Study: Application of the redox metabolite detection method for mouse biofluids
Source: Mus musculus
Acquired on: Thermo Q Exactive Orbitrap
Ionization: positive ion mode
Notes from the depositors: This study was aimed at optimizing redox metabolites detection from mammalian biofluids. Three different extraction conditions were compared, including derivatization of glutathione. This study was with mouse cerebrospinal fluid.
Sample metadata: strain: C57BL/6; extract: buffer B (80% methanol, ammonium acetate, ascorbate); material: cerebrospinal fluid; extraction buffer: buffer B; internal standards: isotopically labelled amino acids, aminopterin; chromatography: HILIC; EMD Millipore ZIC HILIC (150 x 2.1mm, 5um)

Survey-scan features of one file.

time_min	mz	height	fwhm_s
7.33	90.091	5.6e4	24
7.33	364.136	4.5e4	45
7.33	270.217	3.7e4	77
7.33	165.051	3.2e4	23
7.33	317.149	3.1e4	27
7.33	87.092	3.1e4	21
7.33	166.972	3.1e4	17
7.33	125.107	2.8e4	57
7.33	238.180	2.7e4	12
7.33	100.024	2.6e4	57
7.33	457.157	2.5e4	14
7.33	220.133	2.4e4	12
7.33	230.175	2.3e4	27
7.33	100.039	2.1e4	21
7.33	176.994	2.1e4	12
7.33	166.134	2.0e4	11
7.33	417.238	1.9e4	20
7.35	219.097	4.0e4	23
7.35	272.989	2.3e4	11
7.35	242.284	2.0e4	21
7.38	122.089	4.5e4	8
7.38	172.097	3.6e4	167
7.38	349.087	2.5e4	24
7.38	203.223	1.9e4	21
7.40	364.022	3.0e4	12
7.40	142.086	2.6e4	41
7.40	183.138	2.0e4	23
7.40	221.138	1.9e4	11
7.43	269.074	9.5e4	17
7.43	147.044	3.8e4	21
7.43	189.148	2.4e4	8
7.43	221.074	2.0e4	24
7.46	257.026	6.8e4	24
7.46	123.044	5.9e4	15
7.46	121.087	4.6e4	14
7.46	173.081	3.6e4	29
7.46	112.048	3.3e4	20
7.46	396.051	2.9e4	12
7.46	133.061	2.8e4	14
7.46	115.050	2.8e4	9
7.46	256.175	2.5e4	21
7.46	196.126	2.3e4	35
7.46	240.180	2.2e4	29
7.46	157.061	2.1e4	15
7.48	156.074	7.1e4	18
7.48	122.089	5.7e4	12
7.48	197.154	3.0e4	101
7.48	207.017	2.9e4	21
7.48	358.201	2.5e4	9
7.48	464.143	2.5e4	57
7.48	425.287	2.3e4	27
7.48	79.021	2.3e4	15
7.48	288.253	2.3e4	18
7.48	127.112	2.3e4	29
7.48	244.933	2.2e4	18
7.48	155.043	1.8e4	11
7.48	195.138	1.8e4	18
7.51	127.076	7.7e4	23
7.51	236.072	6.9e4	18
7.51	82.014	4.0e4	89
7.51	119.049	3.2e4	15
7.51	144.096	3.0e4	21
7.51	103.956	2.0e4	36
7.53	99.055	3.1e4	29
7.53	203.139	2.8e4	12
7.53	322.910	2.6e4	15
7.53	124.041	2.4e4	81
7.53	496.420	2.1e4	23
7.56	197.975	4.4e4	15
7.56	122.096	2.5e4	44
7.56	329.159	2.1e4	26
7.56	234.917	2.0e4	8
7.56	115.964	1.9e4	20
7.58	91.054	2.3e4	86
7.61	171.076	4.6e4	32
7.61	240.969	3.8e4	9
7.61	202.071	3.3e4	38
7.61	277.179	3.3e4	48
7.61	242.150	3.1e4	21
7.61	251.988	2.6e4	21
7.61	193.159	2.4e4	6
7.61	157.122	2.3e4	30
7.63	218.987	8.8e4	12
7.63	832.238	1.6e4	17
7.66	436.303	2.0e4	8
7.66	164.136	1.7e4	14
7.68	177.055	3.6e4	163
7.68	178.035	3.6e4	283
7.68	115.075	3.1e4	107
7.68	119.126	2.4e4	12
7.68	539.163	2.2e4	8
7.68	293.972	2.2e4	6
7.68	111.117	2.2e4	29
7.68	155.081	1.6e4	6
7.71	143.081	6.3e4	20
7.71	314.146	2.8e4	29
7.71	141.066	2.6e4	38
7.71	153.066	2.5e4	23
7.71	153.127	2.5e4	65
7.71	220.133	2.5e4	23
7.71	164.128	2.3e4	17
7.71	217.107	2.2e4	14
7.71	305.303	2.1e4	17
7.71	87.044	2.1e4	8
7.71	356.221	1.9e4	8
7.71	279.180	1.8e4	12
7.73	185.159	3.8e4	11
7.73	231.170	2.7e4	14
7.73	684.612	2.4e4	24
7.73	189.148	2.2e4	20
7.73	159.065	2.0e4	11
7.73	177.112	1.9e4	9
7.73	183.138	1.8e4	12
7.76	80.948	6.7e4	17
7.76	126.895	5.0e4	23
7.76	127.050	2.3e4	9
7.76	229.199	2.1e4	11
7.76	128.071	2.0e4	23
7.76	293.174	1.7e4	11
7.78	146.081	8.6e4	20
7.78	124.897	4.9e4	23
7.78	82.945	2.6e4	15
7.78	141.029	2.5e4	17
7.78	600.467	2.4e4	6
7.78	212.055	2.3e4	15
7.81	229.154	9.0e4	15
7.81	161.092	7.1e4	14
7.81	182.033	4.7e4	34
7.81	285.200	2.9e4	66
7.81	244.118	2.2e4	23
7.81	217.082	2.2e4	14
7.81	141.006	2.1e4	24
7.81	601.522	2.1e4	36
7.81	236.059	2.1e4	23
7.81	904.828	2.1e4	15
7.81	118.065	2.0e4	24
7.81	196.105	1.9e4	30
7.83	580.322	4.8e4	31
7.83	128.034	3.8e4	30
7.83	156.984	3.7e4	31
7.83	247.165	2.7e4	11
7.83	214.253	2.7e4	9
7.83	215.175	2.6e4	20
7.83	106.086	2.6e4	38
7.83	87.092	2.6e4	23
7.83	134.092	2.5e4	8
7.83	230.175	2.0e4	18
7.83	220.199	1.9e4	17
7.86	717.060	4.2e4	16
7.86	396.051	2.8e4	23
7.86	233.063	2.7e4	17
7.86	123.080	2.5e4	38
7.86	193.159	2.4e4	19
7.88	198.010	4.0e4	27
7.88	115.957	2.7e4	25
7.88	285.047	2.6e4	15
7.88	175.112	2.3e4	63
7.88	268.190	1.9e4	14
7.91	711.069	7.6e4	19
7.91	713.066	7.6e4	18
7.91	155.010	4.8e4	17
7.91	262.143	2.4e4	32
7.93	380.241	5.7e4	185
7.93	167.045	5.6e4	16
7.93	247.056	4.7e4	30
7.93	173.092	4.6e4	15
7.93	124.039	3.8e4	98
7.93	262.111	3.4e4	9
7.93	222.085	3.4e4	9
7.93	445.119	3.2e4	21
7.93	193.122	2.7e4	137
7.93	224.113	2.7e4	16
7.93	109.101	2.7e4	13
7.93	319.078	2.4e4	19
7.93	144.175	2.3e4	32
7.96	283.985	3.9e4	33
7.96	319.030	3.5e4	22
7.96	137.035	3.4e4	17
7.96	111.016	3.4e4	18
7.96	173.056	3.0e4	38
7.96	278.268	2.9e4	102
7.96	232.043	2.4e4	12
7.96	270.315	2.3e4	24
7.96	256.045	2.3e4	13
7.96	201.087	2.3e4	33
7.96	79.021	2.3e4	10
7.98	262.003	4.5e4	18
7.98	204.069	3.4e4	18
7.98	177.043	3.1e4	13
7.98	131.085	3.0e4	113
7.98	505.032	2.8e4	21
7.98	332.005	2.7e4	29
7.98	627.053	2.6e4	19
7.98	111.117	2.3e4	30
7.98	234.028	2.3e4	18
8.01	146.117	6.7e4	16
8.01	347.012	6.6e4	18
8.01	173.066	5.8e4	12
8.01	77.027	5.1e4	13
8.01	341.004	4.6e4	16
